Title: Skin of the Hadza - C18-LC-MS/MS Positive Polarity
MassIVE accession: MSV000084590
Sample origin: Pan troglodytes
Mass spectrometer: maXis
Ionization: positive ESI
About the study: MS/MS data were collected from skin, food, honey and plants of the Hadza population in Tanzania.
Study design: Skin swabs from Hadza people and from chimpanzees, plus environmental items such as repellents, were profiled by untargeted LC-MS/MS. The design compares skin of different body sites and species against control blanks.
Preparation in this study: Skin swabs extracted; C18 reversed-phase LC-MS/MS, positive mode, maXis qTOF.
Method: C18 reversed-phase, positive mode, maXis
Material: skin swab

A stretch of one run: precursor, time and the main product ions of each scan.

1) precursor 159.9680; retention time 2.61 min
strong (>30%): 97.9692 97.9901 101.9478 113.9640 137.9852 141.9572 159.9700
medium (5-30%): 95.0853 129.9553

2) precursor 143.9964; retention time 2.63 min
strong (>30%): 84.9586 85.0233 97.9881 101.0705 101.9479 103.0751 104.0078 106.9687 122.0197 125.9902 143.9983
medium (5-30%): 122.0821
weak (<5%): 112.9581

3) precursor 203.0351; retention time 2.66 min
strong (>30%): 84.9591 87.0426 115.9785 116.9828 119.9866 130.0913 133.9749 143.9959 144.9901 162.0029 162.0273 163.0007 176.0132 178.9799 179.0065 179.9814 180.0151 181.1114 184.1718 185.0227 203.0385
medium (5-30%): 78.0799 115.0042 116.9591 167.9210

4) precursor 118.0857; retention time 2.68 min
strong (>30%): 91.0555 97.9892 99.9496 108.9642 113.9639 116.0127 118.0842
medium (5-30%): 100.9465

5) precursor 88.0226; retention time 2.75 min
strong (>30%): 84.9685 86.0053

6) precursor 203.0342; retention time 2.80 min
strong (>30%): 114.9767 140.0770 141.1049 141.1686 143.9961 160.9604 161.0012 162.0056 163.0034 176.0188 178.9881 180.0244 182.0360 199.0668
medium (5-30%): 84.9556 109.1305 115.0236 197.9994
weak (<5%): 98.0178 123.8969 157.0031

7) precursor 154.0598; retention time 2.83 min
strong (>30%): 127.0353 154.0591
medium (5-30%): 106.8867 121.0433 136.0219 141.0532
weak (<5%): 83.0478 85.0272 96.0555 97.0499 101.0414 111.0415 121.0608 129.0480 131.9510 136.0522 136.1171 140.0043 142.0466 151.0408

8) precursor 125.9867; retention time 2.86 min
strong (>30%): 84.9591 88.0306 102.9643 110.9807 123.0155 125.9878

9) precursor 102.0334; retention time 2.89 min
strong (>30%): 79.0165 79.0370 88.0231 89.0183 91.0236 97.0300
medium (5-30%): 84.9630

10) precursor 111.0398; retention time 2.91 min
strong (>30%): 87.0034 88.0209 97.0107 97.0291 99.0127 100.0340 109.0331
medium (5-30%): 77.9976 88.0064 96.0066 109.0123

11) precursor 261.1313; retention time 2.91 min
strong (>30%): 261.1322
medium (5-30%): 138.9875 143.9987 144.9953 162.0025 172.0977 172.9908 176.9064 181.0138 198.9661 202.0108 203.0306 214.1013 217.9586 220.0358 221.0460 222.0162 232.9333 237.9455 237.9762 238.0344 239.9955 240.0263 241.0099 243.1474 249.2241 254.9153 255.0454
weak (<5%): 140.0043 146.8518 189.9670 220.1243

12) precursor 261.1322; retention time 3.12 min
strong (>30%): 261.1340
medium (5-30%): 84.9793 97.9921 101.0591 101.9498 134.0072 144.9902 152.0649 158.0110 162.0065 178.9933 180.0188 181.9848 186.9805 197.0436 203.0328 206.2296 220.0234 221.0539 222.0053 222.0245 233.0632 239.0472 243.1654
weak (<5%): 180.0402 235.0525 257.9232
